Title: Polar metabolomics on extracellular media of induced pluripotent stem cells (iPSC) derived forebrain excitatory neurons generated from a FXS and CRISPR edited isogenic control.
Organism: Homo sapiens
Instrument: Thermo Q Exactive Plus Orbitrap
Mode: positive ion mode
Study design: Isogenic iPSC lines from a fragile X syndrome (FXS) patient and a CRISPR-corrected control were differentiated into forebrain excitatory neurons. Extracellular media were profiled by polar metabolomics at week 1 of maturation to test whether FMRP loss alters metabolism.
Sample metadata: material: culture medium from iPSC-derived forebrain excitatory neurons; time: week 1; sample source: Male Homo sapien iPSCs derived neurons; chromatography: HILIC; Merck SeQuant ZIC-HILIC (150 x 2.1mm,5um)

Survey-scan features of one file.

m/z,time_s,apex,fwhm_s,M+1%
145.076,109,3.0e4,13,-
190.097,109,2.8e4,10,-
118.083,111,8.0e4,44,-
206.067,111,3.7e4,20,-
168.102,111,3.5e4,15,-
208.170,111,3.3e4,10,-
141.983,111,2.9e4,36,-
196.133,112,4.5e4,51,-
199.217,114,1.1e5,25,-
182.190,114,8.4e4,26,-
554.176,114,7.2e4,6,-
702.213,114,5.3e4,6,-
180.129,114,5.2e4,45,-
311.126,114,4.2e4,6,-
141.139,114,3.0e4,10,-
371.101,115,8.1e4,9,-
628.194,115,7.1e4,10,-
147.080,115,4.8e4,26,-
160.076,115,4.3e4,54,-
129.139,115,4.0e4,25,-
485.289,117,4.1e5,10,28
403.232,117,8.3e4,9,-
223.064,117,6.6e4,7,-
388.342,117,4.0e4,61,-
438.378,117,3.7e4,20,-
445.120,117,3.6e4,6,-
502.316,118,2.9e5,10,34
530.347,118,1.1e5,7,43
135.080,118,5.8e4,22,-
171.138,118,5.3e4,28,-
434.312,119,2.8e5,6,-
378.212,119,1.4e5,7,-
463.328,119,1.1e5,6,-
211.180,119,8.1e4,20,-
293.191,119,6.4e4,6,-
228.123,119,4.7e4,92,-
404.207,121,4.4e5,9,30
432.238,121,3.8e5,7,27
414.215,121,3.7e5,7,-
398.241,121,2.7e5,16,-
